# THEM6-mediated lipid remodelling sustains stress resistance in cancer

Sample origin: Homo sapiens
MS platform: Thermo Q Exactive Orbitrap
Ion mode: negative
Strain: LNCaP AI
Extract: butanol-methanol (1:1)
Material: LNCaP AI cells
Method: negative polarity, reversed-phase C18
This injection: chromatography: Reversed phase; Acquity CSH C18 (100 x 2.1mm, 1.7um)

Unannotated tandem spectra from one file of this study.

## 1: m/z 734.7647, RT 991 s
78.9591|11%,
96.9697|100%,
176.9368|17%,
180.1443|11%,
194.9468|46%,
198.9174|13%,
203.9688|11%,
331.8615|13%,
617.9852|15%

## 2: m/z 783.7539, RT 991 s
76.0432|12%,
96.9696|100%,
176.9364|28%,
194.9465|51%,
198.9181|22%,
329.1263|15%,
418.8565|15%,
569.0693|16%,
599.5809|16%

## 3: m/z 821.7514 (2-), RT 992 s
157.0934|11%,
176.9352|58%,
181.6745|10%,
183.8383|10%,
188.6839|9%,
194.9478|100%,
216.9275|24%,
275.3328|13%,
460.8075|17%,
645.9887|16%,
692.6392|16%,
744.7008|32%,
762.7142|32%,
815.3799|18%,
842.6899|31%,
860.6915|78%,
958.6675|99%,
971.3915|20%

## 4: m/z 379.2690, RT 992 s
51.0412|56%,
70.9258|67%,
129.8872|86%,
139.0073|100%

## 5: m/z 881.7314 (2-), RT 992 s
176.9359|44%,
194.9462|80%,
216.9279|31%,
289.6778|21%,
322.1086|20%,
382.2430|18%,
446.6867|19%,
530.6475|23%,
587.7945|100%,
657.3354|25%,
671.9986|23%,
849.2663|27%,
864.6538|32%,
980.6509|36%,
993.2615|27%,
1078.6097|36%,
1409.8755|26%,
1632.9463|27%

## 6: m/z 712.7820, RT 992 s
78.9589|20%,
96.9698|91%,
97.9914|10%,
176.9360|59%,
194.9460|100%,
216.9290|14%,
440.7721|13%,
604.4360|13%,
635.9890|14%,
702.6752|13%

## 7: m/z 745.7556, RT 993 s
78.9594|17%,
96.9697|100%,
176.9362|24%,
194.9467|14%,
198.9174|25%,
216.9294|32%,
290.2208|13%,
645.8077|16%

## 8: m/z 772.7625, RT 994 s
78.9588|12%,
96.9695|77%,
176.9365|41%,
194.9462|36%,
198.9181|12%,
216.9286|12%,
318.8786|11%,
340.8588|9%,
420.8302|10%,
424.7966|52%,
438.8336|11%,
442.8092|100%,
460.8173|68%,
478.8286|84%,
522.7723|18%,
540.7919|10%,
558.7949|30%,
576.8027|16%

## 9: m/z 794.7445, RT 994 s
78.9587|12%,
96.9699|92%,
176.9359|15%,
194.9464|18%,
198.9179|20%,
216.9300|14%,
232.0847|12%,
249.1843|13%,
429.2752|12%,
464.7878|57%,
470.8386|13%,
470.9067|13%,
526.7464|88%,
544.7570|100%,
550.2053|15%,
562.7672|64%,
580.7809|26%,
598.7890|45%

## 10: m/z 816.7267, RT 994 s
77.0846|18%,
78.9586|32%,
80.0209|19%,
96.9697|93%,
372.0706|19%,
441.1814|26%,
566.7371|100%,
584.7500|38%

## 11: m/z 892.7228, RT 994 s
73.9482|15%,
96.9696|75%,
198.9184|25%,
414.4890|16%,
454.2245|20%,
526.7441|19%,
541.2094|17%,
544.7552|92%,
580.7742|59%,
590.1525|18%,
594.4689|16%,
598.7881|100%,
608.3497|17%,
611.9973|20%,
808.0309|22%,
878.2549|18%

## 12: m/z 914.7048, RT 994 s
78.9589|19%,
86.8790|20%,
96.9695|77%,
194.9473|23%,
227.2518|19%,
350.6552|20%,
355.8837|22%,
388.8098|23%,
392.3006|27%,
566.7378|100%,
569.2448|19%,
584.7507|75%,
602.7578|42%,
620.7745|23%,
646.7085|31%,
664.7141|24%,
683.4918|23%,
792.3136|22%

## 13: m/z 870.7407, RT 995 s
76.0745|16%,
90.0679|18%,
96.9696|78%,
176.9364|35%,
194.9470|95%,
319.3039|22%,
437.4024|22%,
442.8081|49%,
460.8181|46%,
478.8259|72%,
558.7985|34%,
563.3826|25%,
576.8074|100%

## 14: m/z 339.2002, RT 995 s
76.0282|2%,
78.9586|4%,
96.9698|2%,
98.9735|4%,
163.1134|2%,
200.9228|3%,
296.9428|3%,
302.8711|4%,
339.2000|100%

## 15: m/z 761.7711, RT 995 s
96.9696|100%,
176.9358|31%,
194.9464|68%,
362.3715|15%,
462.1949|15%,
511.1911|13%

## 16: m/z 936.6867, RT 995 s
85.0171|43%,
96.9697|81%,
146.8747|45%,
299.1640|43%,
668.6853|100%,
686.7081|74%,
704.7084|65%

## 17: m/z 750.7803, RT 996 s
96.9697|46%,
166.9914|9%,
176.9371|12%,
194.9465|18%,
197.8876|8%,
198.0499|8%,
216.2009|8%,
216.9286|33%,
318.8767|13%,
322.8497|10%,
336.8888|10%,
402.8153|13%,
420.8251|60%,
438.8373|45%,
456.8463|100%,
685.0435|9%,
697.3853|10%

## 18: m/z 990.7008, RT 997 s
73.0611|26%,
194.9473|29%,
203.1966|23%,
216.9279|36%,
257.0147|32%,
258.7666|24%,
261.7184|27%,
303.3156|23%,
333.1742|26%,
472.6964|27%,
544.7554|46%,
598.7906|100%,
793.7714|29%,
944.3397|31%

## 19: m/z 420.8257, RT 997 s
80.9649|100%,
137.1714|24%,
147.9742|23%,
167.0831|26%,
198.7667|25%

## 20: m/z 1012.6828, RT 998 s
96.0604|52%,
96.9697|58%,
99.0085|61%,
165.1339|57%,
194.9469|66%,
212.0049|50%,
441.2392|64%,
584.7493|100%,
700.7345|86%,
718.7411|72%

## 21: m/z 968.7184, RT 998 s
96.1303|24%,
96.9693|36%,
176.9366|28%,
194.9297|26%,
194.9468|100%,
237.7404|26%,
311.2644|29%,
460.8181|38%,
541.3145|26%,
576.8070|100%,
666.7076|28%

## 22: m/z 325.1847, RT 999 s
91.3237|2%,
183.0120|1%,
325.1846|100%

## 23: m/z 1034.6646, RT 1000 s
78.9587|48%,
387.0935|62%,
400.1304|55%,
423.3151|53%,
509.6573|65%,
668.6836|100%,
704.7079|67%,
970.9403|65%

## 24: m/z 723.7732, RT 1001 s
57.9026|12%,
67.0518|12%,
78.9588|19%,
96.9698|100%,
176.9365|54%,
194.9468|27%,
303.2479|16%,
441.4738|15%,
503.3528|14%,
649.3685|14%

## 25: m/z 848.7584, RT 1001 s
107.0911|17%,
176.9364|31%,
179.1670|20%,
194.9463|43%,
362.7430|21%,
456.8470|100%

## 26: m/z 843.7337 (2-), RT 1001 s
131.0791|49%,
161.5916|55%,
176.9360|94%,
181.5463|52%,
198.9173|67%,
204.8881|63%,
212.2983|56%,
216.9297|100%,
318.3654|65%,
382.1850|62%,
389.0132|63%,
828.6408|82%,
924.8931|100%,
1115.3474|86%

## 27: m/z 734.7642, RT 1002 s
65.9361|17%,
96.9697|100%,
176.9365|70%,
216.9284|46%,
641.4713|22%

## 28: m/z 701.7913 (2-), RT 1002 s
96.9695|76%,
133.3940|15%,
176.9362|32%,
194.9464|100%,
216.9285|21%,
227.8815|14%,
314.9076|14%,
431.0938|13%,
509.5713|15%,
584.7483|19%,
620.7734|24%,
718.7471|80%,
784.2152|16%,
816.7210|21%,
909.9808|16%,
939.1392|16%,
1266.4705|18%,
1292.0670|16%

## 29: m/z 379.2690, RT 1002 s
97.0515|28%,
139.0067|100%,
148.9506|27%,
187.9022|28%

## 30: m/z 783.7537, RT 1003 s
78.9582|34%,
80.1153|18%,
87.9351|14%,
96.9696|100%,
176.9357|31%,
194.9469|32%,
216.9294|22%,
219.9210|16%,
330.4049|19%,
540.5124|21%,
602.3311|17%

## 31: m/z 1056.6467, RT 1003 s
77.9137|57%,
163.0753|61%,
368.1593|56%,
453.8099|63%,
650.3394|74%,
788.6382|100%,
954.9608|69%

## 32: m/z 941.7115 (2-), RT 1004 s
132.6490|31%,
137.3217|33%,
176.9346|36%,
179.9128|33%,
216.9284|65%,
222.8486|40%,
298.8927|51%,
647.7772|100%,
694.9978|56%,
876.8222|66%,
977.5112|69%

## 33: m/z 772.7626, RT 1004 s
96.9696|50%,
106.1222|6%,
156.9786|7%,
176.9360|10%,
194.9465|28%,
205.2204|6%,
216.9273|7%,
352.1134|7%,
394.0614|7%,
424.7967|38%,
442.8081|100%,
460.8186|83%,
474.4310|7%,
478.8307|64%,
522.7745|25%,
558.7957|15%,
561.1940|8%,
576.8059|29%

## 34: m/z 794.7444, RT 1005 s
64.9311|10%,
78.9587|16%,
96.9696|59%,
128.0200|11%,
129.8953|11%,
194.9465|19%,
198.9177|17%,
204.9891|12%,
401.9497|11%,
442.8105|12%,
464.7881|58%,
526.7432|100%,
544.7589|84%,
580.7779|58%,
598.7842|20%

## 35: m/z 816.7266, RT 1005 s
61.9543|23%,
78.9590|30%,
96.9698|82%,
227.8589|27%,
389.2877|25%,
548.7296|30%,
554.4064|30%,
566.7347|55%,
584.7504|100%,
602.7545|50%,
646.7040|31%,
684.7896|32%,
779.9468|35%

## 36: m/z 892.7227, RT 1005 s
78.9591|20%,
96.9695|84%,
127.9936|20%,
176.9363|28%,
216.9284|22%,
218.9761|22%,
234.0476|22%,
290.8820|22%,
294.7764|20%,
321.0850|22%,
369.7308|22%,
405.6880|23%,
544.7534|83%,
554.3311|18%,
562.7653|29%,
580.7746|71%,
598.7864|100%

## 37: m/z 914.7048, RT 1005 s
64.0925|25%,
71.9222|21%,
96.9696|100%,
198.9183|33%,
566.7379|45%,
584.7507|33%,
620.7719|40%,
863.4356|32%

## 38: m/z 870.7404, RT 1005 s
77.8988|16%,
96.9696|42%,
142.9121|18%,
176.9360|36%,
182.1134|19%,
194.9462|71%,
349.2281|18%,
442.8058|32%,
460.8185|100%,
478.8265|40%,
576.8083|71%,
802.6520|23%

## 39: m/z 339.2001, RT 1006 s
69.8909|2%,
94.8936|2%,
96.9599|2%,
96.9695|3%,
98.9740|3%,
105.9972|2%,
184.8195|2%,
203.0970|2%,
339.1999|100%

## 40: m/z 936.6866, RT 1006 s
96.9696|58%,
124.0843|53%,
136.0905|59%,
232.9964|56%,
343.6913|54%,
506.8879|54%,
588.7198|66%,
650.6732|73%,
668.6927|100%,
686.6964|84%

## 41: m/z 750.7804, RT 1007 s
53.8971|6%,
96.9695|36%,
96.9753|7%,
194.9297|8%,
194.9478|36%,
203.7938|7%,
216.9291|13%,
318.8771|10%,
336.8881|12%,
402.8143|8%,
420.8258|55%,
438.8347|44%,
448.9425|8%,
456.8463|100%

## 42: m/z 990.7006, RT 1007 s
75.0320|23%,
436.3451|23%,
535.9935|23%,
544.7540|34%,
598.7898|100%,
621.5018|24%,
838.9105|24%

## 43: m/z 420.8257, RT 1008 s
80.9648|100%,
89.0055|23%,
90.8917|23%,
232.1786|30%,
300.8654|28%

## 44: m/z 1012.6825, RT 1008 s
96.9698|55%,
134.1353|56%,
167.8894|47%,
199.8639|49%,
370.8213|51%,
542.3004|64%,
566.7396|65%,
584.7443|68%,
620.7729|74%,
718.7555|100%

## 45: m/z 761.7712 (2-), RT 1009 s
160.2261|14%,
167.8493|14%,
176.9360|51%,
178.7939|13%,
194.9464|100%,
248.3074|15%,
264.0741|14%,
616.1928|15%,
639.1921|15%,
686.6985|18%,
686.8998|16%,
722.7164|17%,
740.7324|22%,
838.7054|70%,
998.6677|16%,
1193.0072|16%

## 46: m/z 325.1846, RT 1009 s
150.1282|1%,
183.0125|3%,
310.6837|1%,
325.1845|100%

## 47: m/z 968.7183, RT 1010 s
72.0061|22%,
87.8629|31%,
96.9696|36%,
195.7641|27%,
214.8702|27%,
308.7438|27%,
540.2438|27%,
576.8055|100%,
863.8857|29%

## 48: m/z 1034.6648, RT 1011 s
96.9696|75%,
97.9170|74%,
127.1114|97%,
166.9788|78%,
248.8236|85%,
275.2512|84%,
304.3107|76%,
335.8729|86%,
340.7267|94%,
394.6504|84%,
500.8468|86%,
639.9286|100%,
731.1650|84%,
856.8276|84%,
927.0043|85%,
957.8244|98%

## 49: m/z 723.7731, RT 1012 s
96.9696|100%,
176.9358|57%,
194.9467|29%,
216.9280|18%,
320.7325|17%,
389.0302|15%,
554.2277|18%,
599.9779|17%,
719.8021|16%

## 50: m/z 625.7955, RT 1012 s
64.9737|9%,
78.9587|14%,
96.9697|100%,
154.8800|9%,
176.9366|23%,
179.8692|10%,
203.1808|14%,
206.0938|11%,
534.6628|11%

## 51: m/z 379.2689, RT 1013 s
81.9645|63%,
116.1331|61%,
133.8698|66%,
139.0069|100%,
141.0424|63%,
249.1633|78%,
288.3367|75%

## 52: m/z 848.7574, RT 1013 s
62.9803|28%,
147.8621|26%,
159.0718|21%,
178.2096|26%,
179.9103|23%,
231.9677|37%,
449.8910|35%,
456.8505|100%

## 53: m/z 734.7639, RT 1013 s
62.9682|10%,
65.9385|10%,
78.9593|14%,
96.9696|100%,
176.9362|17%,
216.9292|16%,
393.8766|15%,
553.6608|14%

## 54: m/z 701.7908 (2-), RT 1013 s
96.9695|100%,
158.0541|24%,
176.9360|86%,
194.9467|51%,
566.7389|25%,
566.8973|23%,
602.7554|26%,
718.7526|45%,
816.7346|35%

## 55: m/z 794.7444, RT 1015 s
96.9695|67%,
135.1051|13%,
216.9283|23%,
306.2821|17%,
377.2220|16%,
424.7996|18%,
464.7896|21%,
482.7983|16%,
526.7458|100%,
544.7579|71%,
562.7689|70%,
580.7763|30%,
598.7876|27%,
645.8358|15%,
689.7711|19%

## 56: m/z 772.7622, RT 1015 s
78.9586|8%,
84.9589|6%,
96.9696|34%,
176.9352|9%,
194.9462|15%,
216.9283|7%,
223.0592|7%,
251.9119|7%,
369.2958|7%,
414.8581|7%,
424.7941|31%,
442.8086|100%,
460.8194|56%,
478.8281|69%,
522.7744|11%,
540.7828|12%,
558.7962|16%,
576.7963|20%

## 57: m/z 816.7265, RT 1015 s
96.9697|26%,
411.8528|22%,
548.7252|32%,
566.7346|88%,
584.7537|100%,
602.7659|36%,
748.6767|25%

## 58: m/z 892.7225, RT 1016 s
96.9696|42%,
186.9194|20%,
194.9467|23%,
210.9289|20%,
464.7859|28%,
526.7458|44%,
544.7535|80%,
562.7668|42%,
563.8989|20%,
580.7761|100%,
598.7892|88%,
640.0836|21%,
685.1783|22%,
789.1255|21%

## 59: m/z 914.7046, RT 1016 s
66.0080|22%,
96.9696|53%,
134.8867|25%,
198.9191|30%,
201.2194|22%,
305.2895|21%,
310.9382|22%,
364.0840|25%,
472.2123|27%,
566.7396|100%,
584.7495|48%,
620.6600|24%,
620.7653|44%,
705.8592|30%

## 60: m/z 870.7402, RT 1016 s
96.9696|40%,
148.0527|23%,
168.0466|20%,
179.9838|27%,
194.9468|45%,
230.8812|28%,
388.7519|25%,
405.1028|24%,
460.8201|40%,
480.4771|30%,
576.8037|100%,
755.5137|31%

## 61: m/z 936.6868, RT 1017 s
80.0122|23%,
96.9697|37%,
412.7012|30%,
538.9905|30%,
650.6799|42%,
668.6846|42%,
686.6957|92%,
704.7050|100%

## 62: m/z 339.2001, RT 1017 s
78.9587|3%,
86.0421|2%,
87.8634|3%,
96.9698|6%,
181.1461|3%,
198.9181|3%,
200.9234|3%,
218.9319|3%,
300.9427|3%,
302.8715|4%,
309.9931|3%,
339.2004|100%

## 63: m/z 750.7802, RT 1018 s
67.9909|9%,
96.9698|14%,
176.9358|13%,
194.9463|17%,
216.9280|19%,
402.8168|15%,
420.8235|58%,
438.8350|62%,
456.8464|100%,
499.0157|12%,
540.8852|12%

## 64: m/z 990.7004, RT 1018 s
104.0733|41%,
131.9197|39%,
216.9308|52%,
228.8622|55%,
371.8861|48%,
398.3852|60%,
496.8241|51%,
544.7572|94%,
598.7911|100%,
696.7629|55%

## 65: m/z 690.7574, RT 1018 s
420.8247|40%,
456.8521|20%,
458.7792|88%,
476.7917|100%,
494.8017|44%,
538.7473|49%,
556.7569|35%,
592.7799|42%,
598.7958|28%

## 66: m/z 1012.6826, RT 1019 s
96.9363|39%,
102.1291|42%,
139.8354|44%,
319.3376|49%,
447.2161|46%,
584.7535|65%,
620.7760|64%,
718.7486|100%,
1005.5164|64%

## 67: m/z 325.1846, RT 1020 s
120.0079|1%,
183.0120|2%,
238.1654|1%,
325.1847|100%

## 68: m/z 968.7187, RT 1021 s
96.9701|38%,
194.9468|36%,
218.8670|28%,
339.8332|29%,
576.8065|100%,
633.8802|36%,
788.9753|31%

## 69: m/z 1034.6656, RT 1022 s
96.9696|82%,
212.9030|81%,
335.6809|98%,
686.6940|94%,
740.7299|100%

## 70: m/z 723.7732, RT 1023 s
63.9199|12%,
96.9696|100%,
176.9362|56%,
194.9468|28%,
255.2021|15%,
411.9925|18%,
437.8733|17%

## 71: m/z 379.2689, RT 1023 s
69.9541|52%,
84.0190|48%,
139.0074|100%,
228.2336|53%,
272.7368|61%

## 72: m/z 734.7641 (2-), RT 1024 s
176.9358|91%,
194.9471|100%,
198.5041|49%,
198.9182|94%,
233.5241|50%,
270.5167|50%,
279.7394|51%,
331.2516|50%,
356.0446|51%,
519.1548|52%,
1101.1766|72%

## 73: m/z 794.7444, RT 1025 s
96.9695|31%,
144.1710|16%,
178.1130|14%,
346.9232|16%,
424.7990|21%,
442.8077|24%,
464.7878|32%,
482.8001|18%,
500.8143|15%,
526.7440|100%,
544.7564|91%,
562.7668|56%,
580.7833|53%,
598.7917|24%

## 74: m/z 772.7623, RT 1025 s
96.9695|37%,
176.9362|13%,
194.9471|18%,
216.9282|11%,
424.7982|46%,
442.8071|100%,
460.8170|85%,
478.8277|94%,
522.7722|16%,
540.7933|9%,
558.8000|10%,
576.8032|17%,
721.3047|8%
